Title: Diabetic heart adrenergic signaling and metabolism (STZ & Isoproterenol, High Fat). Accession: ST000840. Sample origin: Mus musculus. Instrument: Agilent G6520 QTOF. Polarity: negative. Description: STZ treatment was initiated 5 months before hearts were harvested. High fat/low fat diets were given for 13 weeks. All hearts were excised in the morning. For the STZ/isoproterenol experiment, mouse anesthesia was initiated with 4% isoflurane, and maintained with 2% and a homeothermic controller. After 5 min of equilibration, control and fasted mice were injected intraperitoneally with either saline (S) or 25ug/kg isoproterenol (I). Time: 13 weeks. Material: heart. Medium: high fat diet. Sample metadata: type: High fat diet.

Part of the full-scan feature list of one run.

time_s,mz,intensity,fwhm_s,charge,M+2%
756,230.908,1.1e3,15,-,-
756,180.949,1.1e3,87,-,-
756,384.725,9.9e2,16,-,-
756,742.522,8.7e2,20,-,-
757,181.025,4.8e3,35,-,-
757,154.914,4.4e3,14,-,-
757,862.521,1.6e3,8,-,-
757,196.920,1.2e3,13,-,-
757,174.053,8.3e2,58,-,-
758,742.529,8.9e2,32,-,-
759,195.047,2.5e3,12,-,-
759,307.061,2.4e3,10,-,-
759,243.070,1.3e3,17,-,-
759,487.274,1.3e3,39,-,-
760,490.682,1.0e3,6,-,-
760,426.707,9.3e2,40,-,-
760,874.474,8.2e2,45,-,-
760,517.264,8.1e2,17,-,-
761,156.987,4.1e3,79,-,-
761,114.978,1.8e3,98,-,-
761,506.658,8.8e2,19,-,-
762,872.472,2.2e3,106,-,-
762,230.907,1.4e3,53,-,-
762,405.151,1.3e3,94,-,-
762,489.268,9.5e2,6,-,-
762,249.024,9.5e2,23,-,-
763,384.720,1.1e3,18,-,-
763,442.680,1.1e3,18,-,-
763,165.038,1.0e3,10,-,-
763,280.838,9.3e2,26,-,-
764,196.917,1.3e3,6,-,-
764,326.833,8.8e2,10,-,-
764,790.517,8.5e2,19,-,-
766,350.780,1.9e3,78,-,-
766,260.874,1.2e3,49,-,-
766,386.724,1.1e3,38,-,-
767,294.816,4.2e3,99,-,-
767,286.803,1.0e3,77,-,-
767,360.793,9.6e2,5,-,-
767,130.084,8.3e2,26,-,-
768,174.048,8.3e2,13,-,-
769,366.754,1.9e3,73,-,-
769,442.127,1.3e3,71,-,-
769,448.700,1.2e3,27,-,-
770,111.018,9.2e2,7,-,-
771,230.841,1.8e3,78,-,-
771,248.969,1.2e3,22,-,-
772,308.093,3.1e3,10,-,-
772,191.063,1.6e3,29,-,-
772,432.727,1.6e3,84,-,-
772,304.772,1.4e3,99,-,-
772,94.979,1.1e3,53,-,-
772,173.101,9.7e2,39,-,-
773,862.522,1.5e3,17,-,-
773,134.937,9.6e2,9,-,-
773,376.774,9.3e2,7,-,-
774,336.809,9.9e2,58,-,-
775,138.939,4.1e3,130,-,-
776,342.819,1.7e3,89,-,-
776,270.843,1.5e3,88,-,-
776,790.525,1.1e3,21,-,-
776,302.776,1.0e3,74,-,-
776,529.278,9.0e2,42,-,-
776,489.264,9.0e2,13,-,-
776,531.274,8.3e2,32,-,-
777,312.788,2.4e3,88,-,-
777,228.844,1.9e3,95,-,-
777,188.900,1.9e3,63,-,-
777,408.755,9.5e2,24,-,-
777,430.731,9.4e2,20,-,-
777,506.665,8.4e2,18,-,-
778,310.790,3.6e3,90,-,-
778,296.813,2.2e3,104,-,-
778,352.777,1.7e3,100,-,-
778,327.226,1.1e3,62,-,-
778,515.269,8.4e2,34,-,-
779,370.748,1.5e3,74,-,-
779,426.713,1.1e3,14,-,-
780,276.849,3.4e3,93,-,-
780,156.910,1.9e3,103,-,-
780,448.709,9.8e2,15,-,-
780,173.001,8.3e2,7,-,-
781,416.753,1.2e3,84,-,-
781,489.260,8.5e2,6,-,-
781,249.020,8.1e2,20,-,-
782,358.793,2.7e3,82,-,-
782,195.047,2.7e3,14,-,-
782,196.920,1.6e3,32,-,-
782,290.083,1.6e3,10,-,-
782,376.769,9.8e2,16,-,-
782,384.725,9.7e2,27,-,-
782,461.262,8.8e2,27,-,-
782,488.692,8.3e2,72,-,-
783,414.758,1.2e3,49,-,-
783,303.227,9.9e2,67,-,-
783,490.688,8.9e2,50,-,-
783,864.546,8.6e2,12,-,-
783,354.771,8.2e2,35,-,-
784,434.726,1.1e3,62,-,-
785,334.821,1.1e3,21,-,-
785,252.887,9.9e2,55,-,-
785,426.710,9.7e2,55,-,-
786,374.768,2.6e3,48,-,-
786,368.750,2.6e3,90,-,-
787,114.924,1.8e3,108,-,-
787,360.790,9.7e2,22,-,-
788,241.090,1.6e3,27,-,-
788,248.972,1.0e3,7,-,-
788,442.683,9.2e2,36,-,-
789,212.871,1.4e3,91,-,-
789,862.512,1.2e3,9,-,-
790,515.271,9.1e2,43,-,-
791,222.882,1.7e3,110,-,-
791,517.273,8.3e2,27,-,-
793,134.933,1.0e3,16,-,-
793,430.734,9.9e2,15,-,-
793,173.000,9.7e2,5,-,-
794,442.129,1.3e3,47,-,-
794,253.211,8.6e2,72,-,-
794,180.947,8.2e2,10,-,-
795,386.720,9.6e2,13,-,-
796,292.822,3.2e3,83,-,-
796,433.286,8.5e2,64,-,-
797,238.856,3.6e3,85,-,-
797,248.968,9.2e2,17,-,-
797,288.800,9.0e2,40,-,-
797,192.065,8.1e2,18,-,-
798,117.017,2.2e3,9,-,-
798,764.510,9.0e2,14,-,-
799,145.057,1.4e3,39,-,-
800,260.110,1.8e3,11,-,-
800,176.979,1.2e3,20,-,-
800,489.265,1.2e3,54,1,-
801,362.043,1.2e3,10,-,-
801,398.019,1.1e3,9,-,-
801,529.277,9.3e2,26,-,-
802,60.993,2.1e3,95,-,-
802,72.969,1.7e3,96,-,-
802,116.034,1.4e3,11,-,-
802,176.042,1.1e3,70,-,-
802,470.249,9.8e2,43,-,-
804,503.266,1.1e3,88,1,-
804,433.291,9.6e2,8,-,-
804,286.802,8.1e2,10,-,-
806,188.901,1.8e3,44,-,-
806,336.813,1.1e3,35,-,-
806,254.872,8.3e2,17,-,-
806,501.258,8.3e2,20,-,-
807,312.790,2.1e3,7,-,-
807,862.519,1.1e3,8,-,-
807,360.790,1.0e3,12,-,-
807,410.748,8.4e2,47,-,-
808,376.772,9.1e2,18,-,-
808,249.024,9.0e2,8,-,-
809,487.271,1.3e3,33,-,-
811,384.721,9.0e2,25,-,-
812,461.255,1.4e3,35,-,-
812,764.500,8.8e2,43,-,-
814,136.934,8.9e2,104,-,-
815,386.720,8.2e2,23,-,-
815,461.250,1.3e3,4,-,-
815,862.511,9.6e2,14,-,-
816,923.489,1.1e3,97,-,-
818,487.275,1.4e3,32,-,-
818,870.558,9.5e2,8,-,-
820,873.468,9.7e2,9,-,-
820,433.287,9.5e2,29,-,-
820,134.935,8.2e2,20,-,-
823,161.053,1.0e3,26,-,-
823,327.224,9.2e2,15,-,-
823,174.055,8.6e2,41,-,-
824,286.803,8.8e2,19,-,-
824,230.908,8.5e2,19,-,-
826,350.782,1.1e3,9,-,-
826,873.473,8.4e2,11,-,-
827,333.054,1.8e3,8,-,-
827,461.256,1.5e3,13,-,-
827,342.819,1.0e3,11,-,-
828,204.971,1.3e3,11,-,-
830,131.043,9.4e2,8,-,-
832,192.951,8.2e2,14,-,-
833,260.876,1.0e3,26,-,-
834,365.854,1.3e3,8,-,-
835,291.920,2.7e3,6,-,-
835,347.883,9.4e2,6,-,-
835,363.861,8.3e2,7,-,-
836,227.942,3.9e3,8,-,-
836,307.893,3.5e3,8,-,-
836,154.912,2.7e3,8,-,-
836,245.912,2.6e3,9,-,-
836,299.880,1.1e3,4,-,-
836,275.947,1.0e3,7,-,-
836,283.908,1.0e3,8,-,-
837,209.975,2.5e3,8,-,-
837,229.939,1.4e3,5,-,-
837,436.890,1.2e3,6,-,-
837,191.983,9.5e2,6,-,-
837,211.969,8.3e2,6,-,-
838,267.958,2.3e3,9,-,-
838,189.985,2.1e3,10,-,-
838,346.982,2.1e3,8,-,-
838,251.985,1.8e3,8,-,-
838,380.930,1.8e3,7,-,-
838,495.989,1.3e3,6,-,-
838,533.945,1.2e3,4,-,-
838,364.954,1.1e3,6,-,-
838,571.903,1.0e3,4,-,-
838,207.957,8.9e2,9,-,-
839,324.999,4.4e3,6,-,-
839,205.960,1.6e3,6,-,-
839,303.228,8.8e2,69,-,-
840,525.982,2.6e3,8,1,25
840,547.964,2.0e3,7,-,-
840,134.892,1.8e3,19,-,-
840,510.005,1.6e3,7,-,-
840,474.009,1.6e3,6,-,-
840,488.025,1.4e3,6,-,-
840,531.986,9.4e2,7,-,-
840,601.909,8.4e2,4,-,-
841,360.997,2.8e3,7,-,-
841,394.945,2.3e3,10,-,-
841,393.950,1.6e3,4,-,-
842,561.976,2.3e3,5,-,-
842,394.942,2.1e3,10,-,-
842,599.934,1.9e3,7,-,-
842,323.041,1.7e3,8,-,-
842,770.928,8.8e2,6,-,-
843,539.997,3.4e3,8,1,26
843,524.021,2.2e3,8,1,-
843,583.957,1.3e3,8,-,-
843,546.003,1.2e3,10,-,-
843,784.938,1.0e3,5,-,-
845,147.155,1.1e3,9,-,-
845,991.932,1.1e3,22,-,-
846,219.974,4.4e3,13,-,-
846,337.056,3.5e3,9,-,-
846,591.965,3.4e3,9,1,42
846,554.009,3.4e3,8,1,31
846,560.017,2.4e3,9,1,-
846,221.971,2.0e3,14,-,-
846,205.997,1.6e3,14,-,-
846,979.621,1.3e3,10,-,-
846,689.872,8.5e2,10,-,-
847,629.921,2.0e3,8,-,-
847,597.973,1.9e3,10,-,-
847,464.917,1.8e3,12,-,-
847,538.033,1.6e3,8,-,-
847,437.068,1.6e3,35,-,-
847,615.933,1.3e3,7,-,-
847,798.951,1.1e3,8,-,-
847,317.937,1.0e3,10,-,-
847,782.978,9.1e2,8,-,-
848,613.944,3.1e3,10,1,-
848,259.926,2.6e3,15,-,-
849,204.000,4.1e3,13,-,-
849,480.892,1.7e3,9,-,-
849,448.944,1.3e3,12,-,-
849,466.913,1.3e3,8,-,-
849,482.889,1.0e3,10,-,-
849,687.879,1.0e3,9,-,-
849,289.959,9.6e2,12,-,-
850,223.989,3.1e3,15,-,-
850,281.972,2.6e3,16,-,-
850,265.999,1.7e3,13,-,-
850,225.982,1.4e3,10,-,-
850,446.950,1.1e3,11,-,-
850,136.889,8.3e2,22,-,-
851,241.957,4.6e3,15,-,-
851,305.935,2.7e3,15,-,-
851,243.953,1.5e3,10,-,-
851,379.868,1.3e3,9,-,-
851,315.890,9.5e2,17,-,-
851,377.874,8.5e2,8,-,-
852,321.909,3.0e3,12,-,-
852,361.901,9.9e2,7,-,-
852,395.840,8.6e2,8,-,-
853,313.894,8.8e2,14,-,-
854,379.874,1.3e3,7,-,-
856,461.258,1.2e3,24,-,-
856,418.060,1.1e3,33,-,-
857,222.881,1.3e3,22,-,-
859,108.900,2.1e3,50,-,-
859,294.817,2.0e3,46,-,-
859,116.960,1.7e3,37,-,-
859,292.822,1.3e3,52,-,-
859,256.233,1.0e3,14,-,-
859,368.750,9.9e2,7,-,-
859,503.264,9.5e2,11,-,-
860,433.289,1.3e3,8,-,-
860,292.823,1.3e3,18,-,-
860,260.876,9.9e2,40,-,-
861,276.848,2.0e3,55,-,-
861,160.058,1.5e3,10,-,-
862,138.938,4.5e3,96,-,-
862,114.978,1.0e3,36,-,-
862,188.903,9.1e2,7,-,-
862,214.868,8.4e2,10,-,-
863,419.056,4.0e3,32,1,-
863,358.793,1.3e3,24,-,-
863,310.791,1.1e3,17,-,-
863,228.843,8.5e2,33,-,-
863,515.274,8.5e2,35,-,-
863,444.229,8.2e2,7,1,-
864,278.842,1.7e3,35,-,-
864,156.911,1.6e3,48,-,-
864,247.038,1.1e3,19,-,-
865,487.092,2.9e3,8,1,-
865,238.857,1.8e3,50,-,-
865,525.051,1.6e3,9,-,-
865,523.067,1.2e3,9,-,-
865,230.840,9.2e2,12,-,-
866,428.018,3.8e3,9,1,-
867,540.043,4.2e3,11,1,-
867,577.998,1.2e3,10,-,-
867,489.266,1.1e3,20,-,-
867,345.084,8.4e2,30,-,-
870,60.993,2.0e3,57,-,-
870,443.123,1.0e3,93,-,-
870,212.870,9.6e2,34,-,-
870,180.948,9.2e2,69,-,-
871,196.918,8.8e2,17,-,-
872,441.124,2.4e3,88,-,-
872,256.231,1.3e3,48,-,-
873,72.969,1.3e3,52,-,-
876,110.897,1.7e3,45,-,-
876,232.917,9.4e2,28,-,-
877,154.940,3.2e3,34,-,-
877,222.883,1.2e3,41,-,-
878,342.818,1.0e3,44,-,-
878,188.899,8.8e2,17,-,-
879,253.041,1.0e3,11,-,-
879,260.873,8.5e2,11,-,-
880,442.127,9.1e2,35,-,-
881,248.967,9.4e2,15,-,-
881,198.948,9.3e2,37,-,-
883,204.909,2.5e3,85,-,-
886,358.792,1.1e3,12,-,-
888,258.914,9.5e2,29,-,-
893,447.265,9.1e2,17,-,-
895,461.259,1.0e3,11,-,-
895,238.862,9.8e2,9,-,-
896,289.108,1.0e3,8,-,-
898,116.962,1.4e3,8,-,-
898,461.263,1.3e3,40,-,-
898,278.841,8.7e2,22,-,-
900,245.082,3.7e3,12,-,-
901,399.025,1.5e3,12,1,-
901,276.847,1.2e3,27,-,-
901,147.064,9.2e2,11,-,-
902,154.940,3.3e3,19,-,-
903,247.037,1.4e3,11,-,-
903,188.900,9.6e2,17,-,-
903,196.024,8.9e2,8,-,-
905,261.014,1.2e3,8,-,-
905,260.877,1.1e3,13,-,-
906,232.919,2.0e3,23,-,-
906,198.949,1.0e3,7,-,-
906,894.576,9.5e2,16,-,-
908,276.985,2.6e3,9,-,-
908,134.892,1.1e3,46,-,-
910,835.512,1.0e3,27,-,-
912,116.958,1.4e3,23,-,-
915,959.958,1.4e3,182,-,-
915,258.034,1.0e3,8,-,-
916,156.908,9.9e2,16,-,-
919,154.936,3.9e3,25,-,-
920,282.246,1.5e3,144,-,-
922,272.050,2.3e3,7,-,-
922,271.097,8.6e2,11,-,-
922,171.003,8.3e2,16,-,-
923,274.046,1.0e3,35,-,-
924,289.109,3.4e3,11,-,-
925,482.999,2.8e3,11,1,12
926,518.973,9.8e2,10,-,-
926,488.272,9.6e2,35,-,-
926,693.960,8.8e2,185,-,-
929,387.111,8.2e2,8,-,-
930,489.269,1.3e3,63,-,-
930,276.850,9.2e2,10,-,-
930,303.226,8.7e2,29,-,-
930,581.354,8.2e2,101,-,-
934,345.075,1.7e3,8,-,-
935,470.247,1.6e3,121,-,-
935,515.274,1.1e3,47,1,-
937,145.057,1.1e3,75,-,-
938,529.277,1.0e3,47,-,-
938,417.957,9.8e2,21,-,-
939,403.969,9.1e2,15,-,-
939,347.084,8.2e2,45,-,-
940,325.017,1.5e3,15,1,64
940,401.983,1.3e3,23,-,-
940,419.951,8.7e2,6,-,-
941,143.043,1.8e3,23,-,-
941,381.980,1.4e3,27,-,-
941,503.265,1.1e3,77,-,-
941,146.041,9.8e2,52,-,-
941,447.265,9.7e2,40,-,-
941,388.123,9.5e2,40,-,-
941,472.240,8.6e2,84,-,-
942,218.031,1.0e3,21,-,-
